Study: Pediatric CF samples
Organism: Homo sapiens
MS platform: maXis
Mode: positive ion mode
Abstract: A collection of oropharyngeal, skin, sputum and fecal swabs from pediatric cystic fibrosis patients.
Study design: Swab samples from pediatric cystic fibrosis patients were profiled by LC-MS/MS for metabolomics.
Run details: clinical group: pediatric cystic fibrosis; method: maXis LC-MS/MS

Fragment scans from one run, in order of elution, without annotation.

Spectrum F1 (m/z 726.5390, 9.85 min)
very strong (above 60% of base peak) at m/z 585.5305 723.5065 724.4970.
strong (25-60%) at m/z 121.0975 146.9740 161.1303 337.2707 361.2712 364.2563 668.4869.
medium (5-25%) at m/z 135.1148 163.1457 189.1050 265.1396 266.2733 279.2633 337.1106 680.4654.

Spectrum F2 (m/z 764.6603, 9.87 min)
very strong (above 60% of base peak) at m/z 283.2596.
strong (25-60%) at m/z 184.0706 284.2662.
medium (5-25%) at m/z 101.1068 117.0869 133.0833 157.1120 185.0766 233.1719 234.1618 251.1772 537.4064 553.3698 761.4706 761.5081 761.5684 762.4629 764.6559.

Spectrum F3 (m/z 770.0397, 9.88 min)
very strong (above 60% of base peak) at m/z 184.0686.
strong (25-60%) at m/z 117.0881 203.1225 627.5275 766.5555 767.4568 767.5239.
medium (5-25%) at m/z 157.1131 159.1346 175.1306 341.1612 377.2533 535.2558 709.5040 766.5021 766.6768 767.6166 770.0466.

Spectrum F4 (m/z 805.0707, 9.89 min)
very strong (above 60% of base peak) at m/z 117.0873 175.1317 233.1727.
strong (25-60%) at m/z 115.0708 157.1176 215.1629 251.1829 283.2607 291.2187 389.2514 407.3087 447.2906 465.3446 483.3481 563.3776 621.4164 802.5654 803.5458.

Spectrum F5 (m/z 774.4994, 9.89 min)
very strong (above 60% of base peak) at m/z 184.0706.
strong (25-60%) at m/z 367.0604.
medium (5-25%) at m/z 175.1326 185.0726 303.0485 339.0706 349.0613 349.1258 361.2725 377.1240 387.2826 395.1287 423.1986 479.1863 771.5103 772.0181 772.5212 772.6110.

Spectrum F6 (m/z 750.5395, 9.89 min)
very strong (above 60% of base peak) at m/z 184.0685.
strong (25-60%) at m/z 311.3044 361.2678.
medium (5-25%) at m/z 81.0682 127.0727 166.1259 203.1752 227.1224 283.2632 337.1064 359.2440 364.2590 387.2950 388.2994 611.5331 705.4872 747.5200 748.5291.

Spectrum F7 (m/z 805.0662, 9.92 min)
very strong (above 60% of base peak) at m/z 115.0711 175.1281 283.2602.
strong (25-60%) at m/z 117.0856 157.1193 173.1153 184.0697 186.1210 233.1702 291.2120 309.2195 621.4008 803.5475.
medium (5-25%) at m/z 215.1422 349.2521 407.2968 447.2902 466.3347.

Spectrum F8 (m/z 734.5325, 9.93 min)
very strong (above 60% of base peak) at m/z 734.5290.
strong (25-60%) at m/z 454.2901.
medium (5-25%) at m/z 138.0850 184.0703 269.2198 305.2434 323.2530 324.2484 338.1057 349.1929 415.3029 417.2612 437.2445 455.2917 731.4427 731.5236 731.5568 732.4857.

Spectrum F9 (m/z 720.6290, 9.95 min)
very strong (above 60% of base peak) at m/z 283.2593.
medium (5-25%) at m/z 117.0829 184.0690 284.2661 309.2344 364.2508 679.4747 680.4528 717.4879 717.5375 718.6095.
weak (below 5%) at m/z 467.3045 485.3598 505.3555 718.4395 718.5540.

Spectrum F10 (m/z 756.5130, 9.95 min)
very strong (above 60% of base peak) at m/z 184.0688.
medium (5-25%) at m/z 259.0480 351.1355 476.2736 612.5421 753.5318 754.6388.
weak (below 5%) at m/z 125.0611 145.0756 195.1017 201.0698 307.2936 321.0551 367.0641 445.2361 471.2718 683.4113 754.5445.

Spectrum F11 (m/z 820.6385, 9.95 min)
very strong (above 60% of base peak) at m/z 816.5577 817.0659.
strong (25-60%) at m/z 184.0689 817.5545.
medium (5-25%) at m/z 159.0990 277.2110 283.0061 310.9992 334.9992 353.0172 409.0680 410.0679 507.3455 509.4053 761.5427 816.0563 818.0617 818.6324.

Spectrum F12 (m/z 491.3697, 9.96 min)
very strong (above 60% of base peak) at m/z 491.3693.
medium (5-25%) at m/z 133.1048 149.0964 162.0904 173.1243 189.0855 190.1639 191.0603 209.1160 233.1125 235.1247 236.1330 237.1257 258.0056 342.2499 467.3419 489.2978 489.3528.
